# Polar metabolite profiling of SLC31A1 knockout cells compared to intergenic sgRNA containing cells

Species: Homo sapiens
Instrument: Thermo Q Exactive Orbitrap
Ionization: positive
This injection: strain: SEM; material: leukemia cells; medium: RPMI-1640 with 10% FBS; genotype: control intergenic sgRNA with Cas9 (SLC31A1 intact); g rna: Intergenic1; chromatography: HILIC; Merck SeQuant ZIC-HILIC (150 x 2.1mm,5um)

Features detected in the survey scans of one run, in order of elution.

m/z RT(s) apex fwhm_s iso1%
142.134 480 3.6e5 60 -
112.087 480 3.5e5 5 -
98.071 480 3.3e5 5 -
156.077 480 2.8e5 3 -
126.066 480 2.6e5 8 -
117.066 480 2.1e5 10 -
154.097 480 1.9e5 10 -
310.049 480 1.6e5 65 -
131.082 480 1.5e5 15 -
200.103 480 1.4e5 31 -
449.038 480 1.4e5 17 -
195.088 480 1.1e5 119 -
289.102 480 1.1e5 28 -
250.051 482 8.8e5 39 9
156.102 482 1.9e5 17 -
251.988 482 1.8e5 26 -
277.040 482 1.5e5 27 -
391.086 482 1.3e5 17 -
229.082 483 9.3e5 12 9
245.113 483 5.5e5 13 -
205.082 483 3.4e5 14 -
273.108 483 3.3e5 22 -
215.052 484 7.8e5 9 -
212.081 484 1.8e5 24 -
188.053 485 4.7e5 9 -
810.131 485 3.8e5 12 29
288.107 485 2.4e5 15 -
112.076 485 1.8e5 15 -
270.097 485 1.4e5 16 -
213.123 486 4.2e5 15 -
136.062 486 1.9e5 20 -
422.031 486 1.4e5 12 -
232.129 486 1.1e5 16 -
342.202 486 1.1e5 46 -
135.076 487 3.8e5 30 -
198.088 487 1.8e5 16 -
274.187 487 1.5e5 16 -
202.082 487 1.1e5 15 -
951.042 489 2.6e5 23 -
950.930 489 2.0e5 34 -
315.069 489 2.0e5 49 -
257.065 489 1.2e5 23 -
289.107 489 1.1e5 6 -
148.097 490 3.9e5 13 -
130.086 490 2.2e5 17 -
147.022 490 1.8e5 24 -
164.092 490 1.7e5 49 -
129.139 490 1.4e5 39 -
105.074 491 3.4e5 61 -
174.076 491 2.6e5 73 -
186.087 491 1.6e5 17 -
151.029 492 4.2e5 32 -
382.069 492 2.5e5 10 -
951.264 492 1.5e5 14 -
351.027 492 1.5e5 10 -
228.086 492 1.2e5 48 -
123.040 493 5.2e5 95 -
244.129 493 5.1e5 12 -
209.003 493 3.1e5 9 -
950.820 493 2.0e5 8 -
243.047 494 1.2e6 13 9
149.027 494 1.1e6 12 -
141.066 494 1.0e6 12 -
154.044 494 9.1e5 14 -
123.055 494 6.7e5 15 -
263.066 494 2.3e5 12 -
171.064 494 2.1e5 10 -
207.097 494 1.8e5 31 -
241.022 494 1.5e5 7 -
307.039 494 1.5e5 6 -
167.053 494 1.4e5 12 -
178.134 494 1.1e5 8 -
139.050 496 1.1e6 14 -
236.150 496 5.3e5 15 25
149.034 496 3.9e5 10 -
221.065 496 2.8e5 10 -
174.063 496 2.6e5 12 -
109.040 496 2.5e5 12 -
950.708 496 2.0e5 22 -
186.053 496 1.8e5 10 -
279.118 496 1.7e5 15 -
199.037 496 1.6e5 9 -
74.023 496 1.5e5 10 -
306.014 496 1.4e5 22 -
180.102 496 1.1e5 63 -
121.040 497 1.1e6 10 -
144.066 497 6.7e5 31 -
247.128 497 5.3e5 10 -
204.063 497 2.6e5 12 -
163.071 497 2.3e5 16 -
306.129 497 1.5e5 9 -
193.061 497 1.5e5 12 -
211.071 497 1.3e5 12 -
194.118 498 6.3e5 245 -
216.050 498 5.0e5 12 -
248.076 498 3.8e5 38 -
281.026 498 2.9e5 8 -
228.123 498 1.7e5 27 -
271.092 498 1.5e5 50 -
208.072 498 1.4e5 10 -
362.107 498 1.2e5 17 -
180.087 499 5.9e5 13 -
276.071 499 4.2e5 14 -
151.050 499 3.3e5 12 -
211.019 499 3.2e5 17 -
303.081 499 2.9e5 9 -
293.035 499 2.7e5 12 -
198.040 499 1.7e5 7 -
406.131 499 1.2e5 20 -
212.127 499 1.1e5 12 -
186.076 500 6.2e5 12 -
215.055 500 3.9e5 30 -
344.090 500 3.8e5 12 -
350.108 500 3.7e5 12 -
356.099 500 3.6e5 8 -
150.076 500 3.5e5 12 -
209.092 500 3.3e5 10 -
140.071 500 3.2e5 12 -
361.054 500 3.0e5 9 -
332.097 500 2.3e5 23 -
227.066 500 1.9e5 27 -
377.053 500 1.9e5 9 -
362.074 500 1.8e5 7 -
316.102 500 1.8e5 21 -
304.102 500 1.6e5 24 -
201.039 500 1.1e5 13 -
189.037 501 1.0e6 9 -
178.071 501 8.5e5 10 -
235.092 501 5.6e5 23 -
164.055 501 4.8e5 37 -
363.070 501 4.4e5 8 -
349.033 501 3.3e5 9 -
294.081 501 3.2e5 12 -
358.114 501 2.9e5 7 -
355.072 501 2.7e5 9 -
331.044 501 2.7e5 10 -
276.107 501 2.5e5 16 -
260.076 501 2.5e5 42 -
168.065 501 2.5e5 24 -
126.091 501 1.9e5 67 -
150.055 501 1.7e5 20 -
379.029 501 1.6e5 12 -
371.049 501 1.5e5 9 -
334.113 501 1.4e5 27 -
350.120 501 1.3e5 7 -
347.017 501 1.2e5 7 -
430.135 501 1.1e5 5 -
296.097 501 1.1e5 32 -
328.104 502 1.1e6 8 -
173.021 502 6.6e5 8 -
227.102 502 6.0e5 15 -
160.060 502 5.6e5 12 -
98.984 502 4.9e5 8 -
326.088 502 4.0e5 9 -
266.087 502 3.7e5 36 -
178.050 502 3.3e5 13 -
262.049 502 3.3e5 13 -
332.063 502 3.3e5 8 -
293.067 502 1.9e5 8 -
214.062 502 1.9e5 8 -
191.081 502 1.8e5 12 -
183.040 502 1.8e5 24 -
788.614 502 1.7e5 28 -
361.207 502 1.6e5 10 -
366.115 502 1.6e5 6 -
288.070 502 1.5e5 37 -
163.079 502 1.2e5 27 -
147.080 502 1.2e5 63 -
303.118 502 1.1e5 6 -
333.059 504 9.7e5 8 8
413.126 504 5.6e5 9 -
297.097 504 3.7e5 7 -
327.108 504 2.5e5 8 -
349.019 504 2.0e5 7 -
285.013 504 1.9e5 8 -
302.052 504 1.8e5 8 -
302.086 504 1.6e5 36 -
165.051 504 1.5e5 14 -
285.071 504 1.5e5 25 -
281.067 504 1.4e5 8 -
355.041 504 1.1e5 8 -
303.049 505 9.6e5 7 9
190.071 505 8.8e5 23 -
132.065 505 7.9e5 18 -
203.102 505 7.5e5 18 -
106.086 505 5.5e5 17 -
172.060 505 4.7e5 75 -
208.081 505 4.5e5 31 -
168.138 505 2.4e5 141 -
140.011 505 2.2e5 9 -
405.107 505 2.1e5 24 -
148.039 505 1.7e5 18 -
256.081 505 1.4e5 42 -
286.092 505 1.3e5 43 -
392.118 505 1.2e5 24 -
131.118 505 1.2e5 72 -
90.055 506 9.3e5 15 -
181.061 506 7.6e5 10 -
244.071 506 7.1e5 12 -
166.061 506 4.0e5 12 -
212.056 506 3.5e5 27 -
319.022 506 2.6e5 8 -
257.077 506 2.4e5 34 -
148.050 506 2.2e5 9 -
163.050 506 2.2e5 9 -
259.092 506 2.1e5 23 -
472.239 506 1.7e5 10 -
220.133 506 1.6e5 96 -
325.061 506 1.4e5 10 -
290.087 506 1.2e5 39 -
289.102 506 1.2e5 15 -
430.090 506 1.1e5 8 -
275.087 507 4.8e5 18 -
291.118 507 2.8e5 23 -
115.050 507 2.6e5 14 -
120.044 507 2.0e5 14 -
218.079 507 1.9e5 8 -
231.061 507 1.9e5 12 -
154.086 507 1.9e5 78 -
300.994 507 1.7e5 12 -
180.065 507 1.3e5 9 -
245.078 508 5.7e5 16 -
212.175 508 2.6e5 18 -
261.072 508 2.2e5 28 -
217.093 508 1.6e5 5 -
375.089 508 1.5e5 13 -
162.055 508 1.5e5 10 -
407.022 508 1.1e5 5 -
258.058 509 9.6e5 24 -
170.129 509 8.8e5 20 -
166.050 509 6.4e5 12 -
208.060 509 6.1e5 12 -
190.050 509 6.0e5 13 -
138.055 509 4.5e5 14 -
266.063 509 4.2e5 8 -
239.103 509 3.8e5 7 -
305.001 509 3.5e5 14 -
216.086 509 3.0e5 23 -
174.088 509 2.9e5 9 -
148.097 509 2.8e5 8 -
221.092 509 2.1e5 10 -
134.081 509 2.0e5 17 -
183.098 509 1.8e5 9 -
134.060 509 1.8e5 13 -
209.003 509 1.5e5 7 -
161.071 509 1.3e5 12 -
322.058 509 1.1e5 8 -
247.140 511 1.2e6 10 12
196.073 511 1.1e6 10 -
293.097 511 1.1e6 21 13
240.142 511 4.1e5 81 -
244.098 511 3.2e5 9 -
172.024 511 3.0e5 9 -
388.104 511 2.3e5 12 -
246.097 511 2.2e5 14 -
244.185 511 2.2e5 9 -
162.040 511 2.1e5 18 -
136.061 511 1.7e5 35 -
171.040 511 1.5e5 8 -
100.039 511 1.5e5 80 -
152.034 511 1.4e5 31 -
332.075 511 1.3e5 8 -
252.049 511 1.2e5 10 -
366.975 511 1.2e5 8 -
250.051 512 7.2e5 23 -
272.076 512 3.3e5 36 -
275.075 512 3.1e5 17 -
235.080 512 2.9e5 9 -
333.081 512 2.8e5 18 -
264.107 512 1.8e5 28 -
287.076 512 1.8e5 18 -
630.047 512 1.3e5 21 -
228.050 512 1.3e5 22 -
282.118 512 1.2e5 8 -
277.199 513 3.1e5 110 -
348.055 513 2.4e5 6 -
302.098 513 2.3e5 10 -
194.102 513 1.6e5 43 -
167.081 513 1.6e5 52 -
312.071 513 1.6e5 9 -
226.107 513 1.5e5 79 -
345.080 513 1.3e5 25 -
262.144 513 1.3e5 76 -
340.977 513 1.2e5 10 -
202.071 514 1.0e6 29 -
142.050 514 5.1e5 65 -
319.042 514 3.7e5 13 -
154.050 514 2.4e5 30 -
322.106 514 2.3e5 8 -
338.341 514 1.8e5 25 -
664.455 514 1.2e5 39 -
193.095 514 1.2e5 19 -
183.086 514 1.1e5 6 -
192.087 515 6.1e5 16 -
336.022 515 3.9e5 10 -
277.102 515 3.7e5 44 -
263.000 515 2.4e5 16 -
298.113 516 7.1e5 10 -
258.044 516 7.0e5 10 -
147.040 516 5.6e5 10 -
185.044 516 3.5e5 16 -
191.066 516 2.4e5 14 -
124.039 516 2.3e5 31 -
221.065 516 2.2e5 12 -
173.044 516 1.8e5 30 -
607.059 516 1.3e5 6 -
192.059 516 1.3e5 9 -
257.066 516 1.2e5 14 -
347.058 516 1.2e5 16 -
366.032 516 1.2e5 6 -
270.060 516 1.1e5 34 -
348.092 516 1.1e5 20 -
446.053 517 9.6e5 8 -
200.055 517 6.4e5 14 -
236.014 517 5.9e5 19 -
336.053 517 5.5e5 8 -
174.040 517 5.5e5 10 -
246.061 517 5.1e5 12 -
227.055 517 5.0e5 13 -
263.076 517 4.8e5 14 -
143.034 517 4.6e5 15 -
245.065 517 4.1e5 14 -
155.034 517 3.8e5 20 -
393.049 517 3.2e5 8 -
197.045 517 3.0e5 17 -
319.076 517 2.8e5 12 -
288.055 517 2.8e5 9 -
157.050 517 2.6e5 12 -
278.087 517 2.2e5 30 -
188.055 517 2.1e5 16 -
257.048 517 1.9e5 10 -
182.033 517 1.8e5 24 -
179.034 517 1.7e5 12 -
552.059 517 1.6e5 9 -
121.028 517 1.5e5 21 -
721.053 517 1.5e5 7 -
171.029 517 1.4e5 10 -
181.037 517 1.3e5 8 -
364.017 517 1.3e5 8 -
125.023 517 1.3e5 14 -
184.024 517 1.2e5 7 -
662.060 517 1.2e5 8 -
190.034 517 1.1e5 10 -
127.039 517 1.1e5 13 -
717.059 519 1.1e6 8 -
338.050 519 1.0e6 8 -
709.071 519 9.0e5 8 -
444.056 519 8.5e5 8 -
340.047 519 7.8e5 9 -
156.029 519 7.1e5 12 -
499.057 519 7.0e5 10 -
497.059 519 6.5e5 8 -
501.053 519 6.3e5 8 -
448.050 519 5.4e5 8 -
719.056 519 4.7e5 9 -
179.040 519 4.4e5 8 -
177.043 519 3.6e5 8 -
214.032 519 3.6e5 7 -
342.044 519 3.5e5 9 -
391.053 519 3.5e5 8 -
442.059 519 3.1e5 8 -
209.044 519 3.0e5 14 -
285.047 519 3.0e5 10 -
233.066 519 2.8e5 15 -
503.051 519 2.8e5 8 -
450.047 519 2.7e5 8 -
210.061 519 2.4e5 8 -
287.043 519 2.3e5 7 -
495.062 519 2.2e5 8 -
283.050 519 2.1e5 6 -
139.039 519 2.1e5 14 -
707.074 519 2.0e5 7 -
395.046 519 1.9e5 9 -
658.065 519 1.9e5 8 -
201.039 519 1.8e5 13 -
660.062 519 1.7e5 8 -
312.092 519 1.7e5 14 -
183.029 519 1.7e5 15 -
293.010 519 1.6e5 27 -
134.019 519 1.6e5 15 -
389.056 519 1.5e5 7 -
176.055 519 1.5e5 29 -
209.077 519 1.4e5 5 -
554.055 519 1.2e5 9 -
85.028 519 1.2e5 13 -
418.961 519 1.1e5 7 -
203.055 520 9.5e5 14 9
238.092 520 6.4e5 12 -
167.034 520 3.3e5 16 -
405.062 520 3.0e5 8 -
113.023 520 1.8e5 12 -
151.039 520 1.6e5 13 -
277.053 520 1.4e5 6 -
218.066 521 1.2e6 14 -
263.087 521 3.9e5 15 -
314.084 521 3.3e5 9 -
174.998 521 3.1e5 13 -
291.068 521 2.4e5 12 -
146.045 521 2.1e5 35 -
219.050 521 2.1e5 13 -
